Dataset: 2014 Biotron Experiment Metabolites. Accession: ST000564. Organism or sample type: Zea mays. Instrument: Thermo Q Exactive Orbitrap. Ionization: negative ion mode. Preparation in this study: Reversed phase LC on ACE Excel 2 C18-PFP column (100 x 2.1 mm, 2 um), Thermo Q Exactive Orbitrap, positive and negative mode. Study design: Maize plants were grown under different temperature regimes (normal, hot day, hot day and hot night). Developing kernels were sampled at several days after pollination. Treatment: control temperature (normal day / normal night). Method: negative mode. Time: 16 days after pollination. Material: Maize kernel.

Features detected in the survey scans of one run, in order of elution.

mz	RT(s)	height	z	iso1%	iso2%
277.123	450	7.0e4	-	-	-
113.110	450	4.1e4	-	-	-
130.984	450	4.0e4	-	-	-
295.020	450	2.5e4	-	-	-
265.030	451	3.0e5	-	-	-
440.082	451	2.0e5	1	21	-
343.105	451	1.1e5	1	19	-
333.018	451	9.6e4	-	-	-
784.148	451	9.2e4	1	50	-
389.108	451	9.1e4	-	-	-
327.001	451	7.3e4	-	-	-
411.091	451	6.8e4	-	-	-
259.012	451	6.6e4	-	-	-
508.069	451	5.9e4	-	-	-
233.019	451	4.5e4	-	-	-
394.988	451	3.0e4	-	-	-
138.056	451	2.7e4	-	-	-
806.130	451	2.7e4	-	-	-
479.077	451	2.3e4	-	-	-
329.087	452	2.4e5	-	-	-
443.192	452	1.1e5	-	-	-
210.041	452	7.5e4	-	-	-
90.980	452	2.8e4	-	-	-
409.125	453	7.8e4	-	-	-
500.140	453	4.3e4	-	-	-
92.007	453	2.0e5	-	-	-
505.078	453	1.7e5	-	-	-
566.042	453	1.6e5	-	-	-
895.165	453	8.4e4	-	-	-
483.096	453	7.9e4	-	-	-
763.183	453	4.9e4	-	-	-
510.038	453	3.7e4	-	-	-
188.033	453	3.4e4	-	-	-
181.050	454	1.7e5	-	-	-
741.203	454	1.5e5	1	32	-
353.087	454	1.2e5	-	-	-
115.040	454	1.1e5	-	-	-
450.033	454	5.6e4	-	-	-
228.028	454	4.5e4	-	-	-
447.487	454	3.8e4	-	-	-
206.044	455	3.1e5	-	-	-
821.155	455	2.2e5	1	44	10
458.095	455	2.2e5	1	24	-
835.179	455	1.4e5	1	27	-
684.179	455	9.1e4	-	-	-
857.161	455	9.0e4	1	34	-
662.231	455	8.0e4	-	-	-
191.020	455	6.2e4	-	-	-
738.264	455	3.4e4	-	-	-
162.056	456	3.0e5	1	6	-
238.891	456	2.2e5	-	-	-
692.237	456	2.0e5	1	42	-
368.833	456	9.8e4	-	-	-
131.071	456	9.5e4	-	-	-
102.975	456	9.4e4	-	-	-
791.124	456	9.4e4	1	23	-
899.255	456	8.8e4	-	-	-
430.072	456	6.9e4	-	-	-
367.355	456	5.5e4	-	-	-
355.069	456	4.7e4	-	-	-
480.078	456	4.6e4	-	-	-
160.040	456	4.1e4	-	-	-
781.166	456	3.4e5	1	36	11
468.023	456	3.3e5	1	23	-
431.093	456	2.3e5	1	21	-
827.169	456	2.1e5	1	41	-
432.068	456	1.9e5	1	14	-
476.031	456	1.1e5	1	33	-
694.200	456	8.2e4	-	-	-
153.019	456	6.3e4	-	-	-
412.064	456	5.0e4	-	-	-
450.080	456	4.3e4	-	-	-
521.042	456	3.8e4	-	-	-
817.150	456	3.3e4	-	-	-
325.095	457	2.2e5	1	14	-
536.011	457	8.2e4	-	-	-
178.958	457	8.1e4	-	-	-
384.093	457	4.9e4	-	-	-
407.076	457	3.6e4	-	-	-
488.057	458	2.0e5	1	21	-
452.052	458	1.0e5	-	-	-
567.046	458	4.7e4	-	-	-
506.081	458	4.7e4	-	-	-
270.044	458	4.5e4	-	-	-
849.157	458	4.5e4	-	-	-
889.136	458	3.9e4	-	-	-
474.039	458	3.7e4	-	-	-
391.122	458	3.6e4	-	-	-
454.055	458	3.2e4	-	-	-
520.039	458	1.6e5	-	-	-
526.054	458	1.2e5	1	23	-
452.055	458	1.0e5	-	-	-
494.043	458	7.1e4	-	-	-
225.076	458	5.6e4	-	-	-
448.039	458	4.4e4	-	-	-
390.081	458	3.9e4	-	-	-
556.047	458	2.6e4	-	-	-
147.030	458	2.4e4	-	-	-
911.123	458	2.3e4	-	-	-
502.051	458	2.3e4	-	-	-
454.572	458	2.3e4	-	-	-
572.062	459	2.2e5	1	21	-
389.182	459	8.8e4	-	-	-
588.027	459	6.7e4	-	-	-
640.046	459	4.3e4	-	-	-
594.043	459	3.7e4	-	-	-
562.033	459	3.6e4	-	-	-
293.063	459	2.6e4	-	-	-
598.137	460	5.2e4	-	-	-
357.120	460	5.1e4	-	-	-
634.029	460	4.7e4	-	-	-
319.113	460	3.9e4	-	-	-
203.092	460	2.4e4	-	-	-
327.109	460	2.3e4	-	-	-
427.085	461	1.6e5	1	18	17
395.074	461	3.5e4	-	-	-
435.052	461	1.0e5	-	-	-
668.180	461	4.3e4	-	-	-
188.093	461	3.0e4	-	-	-
137.024	462	1.7e5	-	-	-
414.121	462	1.7e5	1	20	-
473.091	462	9.2e4	1	20	-
361.111	462	7.3e4	-	-	-
172.098	462	3.5e4	-	-	-
442.134	462	3.4e4	-	-	-
386.096	462	3.0e4	-	-	-
197.043	462	2.7e4	-	-	-
93.034	462	2.4e4	-	-	-
206.101	463	2.1e5	1	12	-
318.110	463	2.1e5	-	-	-
676.207	463	4.4e4	-	-	-
597.188	463	3.5e4	-	-	-
157.050	463	2.8e4	-	-	-
335.053	463	2.4e4	-	-	-
339.057	464	2.8e5	1	13	-
398.109	464	2.8e5	1	18	-
342.075	464	2.3e5	1	23	-
203.083	464	2.3e5	1	12	-
352.105	464	1.9e5	1	20	-
273.084	464	1.2e5	-	-	-
420.090	464	1.1e5	1	15	-
333.040	464	8.9e4	1	31	-
336.059	464	7.4e4	-	-	-
341.069	464	5.9e4	-	-	-
407.045	464	5.4e4	-	-	-
205.095	464	5.0e4	-	-	-
404.048	464	4.1e4	-	-	-
197.963	464	3.8e4	-	-	-
401.028	464	3.5e4	1	35	-
349.014	464	3.1e4	-	-	-
352.031	464	3.0e4	-	-	-
326.059	464	2.4e4	-	-	-
332.046	464	2.3e4	-	-	-
337.151	464	2.8e5	1	16	-
92.007	464	2.0e5	-	-	-
410.064	464	6.5e4	-	-	-
156.975	464	5.6e4	-	-	-
405.139	464	5.2e4	-	-	-
475.034	464	3.0e4	-	-	-
478.050	464	2.8e4	-	-	-
469.016	464	2.8e4	-	-	-
329.028	464	2.6e4	-	-	-
472.033	464	2.4e4	-	-	-
171.941	465	3.0e4	-	-	-
206.973	466	2.5e4	-	-	-
182.977	466	2.3e4	-	-	-
128.018	466	2.2e4	-	-	-
145.087	467	1.2e5	-	-	-
129.976	467	9.5e4	-	-	-
455.097	467	8.1e4	1	25	-
196.941	467	5.9e4	-	-	-
213.074	467	5.3e4	-	-	-
142.975	467	4.2e4	-	-	-
308.913	467	4.0e4	-	-	-
124.984	467	3.9e4	-	-	-
409.125	467	8.0e4	-	-	-
235.926	467	5.4e4	-	-	-
199.936	467	4.3e4	-	-	-
401.109	467	3.3e4	-	-	-
220.966	467	2.6e4	-	-	-
544.889	468	6.0e4	-	-	-
334.910	468	5.4e4	-	-	-
343.103	468	4.9e4	-	-	-
113.110	468	4.6e4	-	-	-
266.923	468	3.9e4	-	-	-
248.920	468	3.7e4	-	-	-
142.996	468	3.6e4	-	-	-
388.874	468	3.6e4	-	-	-
234.912	468	3.3e4	-	-	-
198.918	468	3.2e4	-	-	-
316.897	468	3.0e4	-	-	-
280.083	468	3.0e4	-	-	-
376.901	468	2.9e4	-	-	-
130.966	468	2.9e4	-	-	-
222.919	468	2.8e4	-	-	-
154.946	468	2.8e4	-	-	-
236.057	468	2.5e4	-	-	-
143.035	469	1.5e5	-	-	-
111.009	469	8.1e4	-	-	-
187.025	469	2.6e4	-	-	-
253.108	469	2.4e4	-	-	-
201.932	469	2.3e4	-	-	-
96.009	470	3.9e4	-	-	-
182.896	470	3.0e4	-	-	-
293.112	470	8.9e4	1	12	-
518.088	470	8.8e4	-	-	-
434.085	470	5.9e4	-	-	-
426.141	470	3.7e4	-	-	-
424.124	470	3.7e4	-	-	-
420.143	470	3.5e4	-	-	-
406.124	470	2.9e4	-	-	-
163.044	470	2.5e4	-	-	-
596.137	471	2.3e5	1	27	-
92.007	471	2.2e5	-	-	-
174.056	471	2.1e5	-	-	-
602.124	471	1.9e5	1	24	31
566.148	471	8.4e4	-	-	-
399.105	471	8.1e4	-	-	-
742.115	471	7.5e4	-	-	-
598.086	471	7.3e4	1	33	-
178.978	471	5.6e4	-	-	-
764.095	471	5.0e4	1	48	-
696.108	471	4.7e4	-	-	-
341.107	471	4.3e4	-	-	-
562.129	471	4.0e4	-	-	-
561.157	471	3.9e4	-	-	-
816.122	471	3.8e4	-	-	-
732.109	471	3.2e4	-	-	-
588.157	471	2.8e4	-	-	-
512.072	471	2.2e4	-	-	-
674.125	472	2.7e5	1	27	-
748.132	472	1.5e5	1	37	-
664.129	472	9.2e4	1	26	-
670.117	472	7.4e4	1	29	37
666.072	472	5.0e4	1	22	-
156.045	472	3.0e4	-	-	-
512.215	473	1.3e5	1	24	-
674.265	473	7.1e4	1	42	-
243.084	473	1.7e5	1	11	-
475.108	473	1.2e5	-	-	-
429.101	473	1.1e5	-	-	-
311.072	473	5.4e4	-	-	-
300.055	473	2.9e4	-	-	-
91.026	473	2.7e4	-	-	-
497.088	473	2.7e4	-	-	-
397.090	473	2.6e4	-	-	-
504.127	474	2.8e5	1	26	29
650.132	474	2.2e5	1	20	-
644.255	474	8.9e4	1	32	-
644.117	474	5.5e4	-	-	-
391.124	474	4.5e4	-	-	-
82.971	474	3.1e4	-	-	-
431.119	475	6.3e4	-	-	-
572.114	475	4.7e4	-	-	-
718.120	475	4.4e4	-	-	-
531.147	475	2.4e4	-	-	-
566.123	475	2.4e4	-	-	-
337.093	475	1.3e5	1	20	-
405.082	475	4.2e4	-	-	-
421.166	475	3.4e4	-	-	-
568.074	475	2.6e4	-	-	-
128.959	476	7.7e4	-	-	-
160.976	476	6.8e4	-	-	-
200.933	476	4.3e4	-	-	-
136.909	476	3.2e4	-	-	-
362.941	476	2.5e4	-	-	-
327.061	477	5.4e4	-	-	-
373.065	477	5.3e4	-	-	-
201.077	477	3.1e4	-	-	-
171.067	477	2.6e4	-	-	-
245.139	477	2.5e4	-	-	-
159.066	478	2.8e5	1	9	-
398.109	478	1.6e5	-	-	-
466.099	478	1.0e5	1	22	-
420.090	478	9.9e4	1	21	-
181.048	478	6.5e4	-	-	-
227.128	478	5.1e4	-	-	-
190.051	478	3.6e4	-	-	-
249.035	478	3.3e4	-	-	-
295.072	478	3.1e4	-	-	-
388.079	478	3.0e4	-	-	-
395.046	478	2.8e4	-	-	-
215.092	478	2.7e4	-	-	-
203.092	478	2.6e4	-	-	-
488.079	478	2.4e4	-	-	-
78.958	478	4.7e4	-	-	-
182.921	478	3.6e4	-	-	-
166.908	478	2.8e4	-	-	-
676.213	478	2.7e4	-	-	-
204.957	479	8.9e4	-	-	-
113.110	479	4.9e4	-	-	-
288.937	479	2.9e4	-	-	-
301.075	480	5.3e4	-	-	-
120.997	480	4.1e4	-	-	-
233.103	480	3.8e4	-	-	-
197.964	480	3.3e4	-	-	-
264.004	481	1.6e5	1	12	31
357.986	481	1.0e5	1	7	23
242.022	481	9.0e4	-	-	-
331.991	481	6.0e4	-	-	-
425.973	481	5.0e4	-	-	-
319.094	481	4.5e4	-	-	-
477.994	481	3.6e4	-	-	-
147.030	481	2.7e4	-	-	-
333.988	481	2.3e4	-	-	-
162.056	481	1.8e5	1	10	-
359.172	481	1.7e5	1	20	-
289.998	481	1.5e5	1	11	-
364.001	481	1.5e5	1	17	-
435.081	481	1.4e5	-	-	-
410.010	481	1.3e5	1	17	-
336.003	481	1.3e5	-	-	-
305.970	481	9.1e4	-	-	-
326.005	481	8.8e4	-	-	-
304.023	481	8.4e4	-	-	-
413.098	481	8.1e4	1	30	-
403.990	481	8.0e4	1	20	-
228.027	481	8.0e4	-	-	-
431.990	481	6.5e4	-	-	-
457.064	481	5.5e4	1	31	-
373.959	481	5.0e4	-	-	-
471.980	481	4.5e4	-	-	-
160.040	481	4.4e4	-	-	-
112.859	481	4.3e4	-	-	-
493.960	481	4.1e4	-	-	-
427.159	481	4.1e4	-	-	-
244.020	481	3.2e4	-	-	-
90.912	481	2.8e4	-	-	-
152.036	481	2.7e4	-	-	-
127.040	481	2.3e4	-	-	-
285.986	481	2.3e4	-	-	-
431.191	482	5.3e4	-	-	-
264.934	482	3.1e4	-	-	-
302.898	483	2.4e4	-	-	-
353.087	484	3.0e4	-	-	-
157.050	484	3.3e5	1	7	-
226.927	484	8.9e4	-	-	-
416.076	484	4.9e4	-	-	-
192.928	484	4.1e4	-	-	-
225.038	484	3.7e4	-	-	-
368.890	484	3.2e4	-	-	-
131.071	485	3.3e5	1	7	-
78.958	485	5.0e4	-	-	-
130.984	485	4.9e4	-	-	-
308.913	485	4.3e4	-	-	-
113.061	485	3.2e4	-	-	-
199.059	486	9.1e4	-	-	-
144.943	486	5.9e4	-	-	-
260.873	486	5.8e4	-	-	-
393.142	486	4.6e4	-	-	-
389.085	486	3.8e4	-	-	-
191.931	486	3.5e4	-	-	-
300.932	486	2.9e4	-	-	-
295.115	486	2.8e4	-	-	-
362.874	486	2.8e4	-	-	-
187.097	486	2.5e4	-	-	-
456.861	486	2.2e4	-	-	-
327.109	487	2.0e5	-	-	-
435.090	487	2.0e5	-	-	-
227.128	487	1.5e5	1	14	-
457.074	487	6.7e4	-	-	-
322.913	487	5.0e4	-	-	-
395.094	487	3.8e4	-	-	-
316.897	487	3.6e4	-	-	-
315.054	487	2.5e4	-	-	-
332.080	487	2.5e4	-	-	-
267.046	487	2.4e4	-	-	-
123.009	487	4.1e4	-	-	-
385.114	487	3.2e4	-	-	-
226.966	488	1.7e5	1	17	-
233.006	488	3.4e4	-	-	-
675.206	488	3.3e4	-	-	-
202.961	488	2.9e4	-	-	-
566.123	489	3.3e5	1	19	-
644.112	489	2.2e5	1	25	-
415.160	489	2.1e5	1	18	-
572.114	489	1.9e5	1	23	40
634.114	489	1.1e5	1	19	-
718.120	489	9.8e4	1	34	-
568.072	489	9.2e4	1	30	-
640.099	489	7.3e4	1	37	31
598.117	489	5.6e4	-	-	-
323.124	489	5.0e4	-	-	-
532.117	489	4.8e4	-	-	-
614.077	489	4.4e4	-	-	-
636.064	489	4.2e4	-	-	-
556.165	489	3.8e4	-	-	-
483.146	489	3.7e4	1	25	-
600.229	489	3.6e4	-	-	-
734.088	489	3.5e4	-	-	-
311.098	489	3.4e4	-	-	-
558.180	489	3.3e4	-	-	-
576.085	489	3.3e4	-	-	-
552.181	489	3.2e4	-	-	-
712.105	489	3.0e4	-	-	-
538.170	489	3.0e4	-	-	-
558.117	489	2.9e4	-	-	-
174.047	489	2.7e4	-	-	-
600.111	489	2.5e4	-	-	-
531.148	489	9.4e4	1	12	-
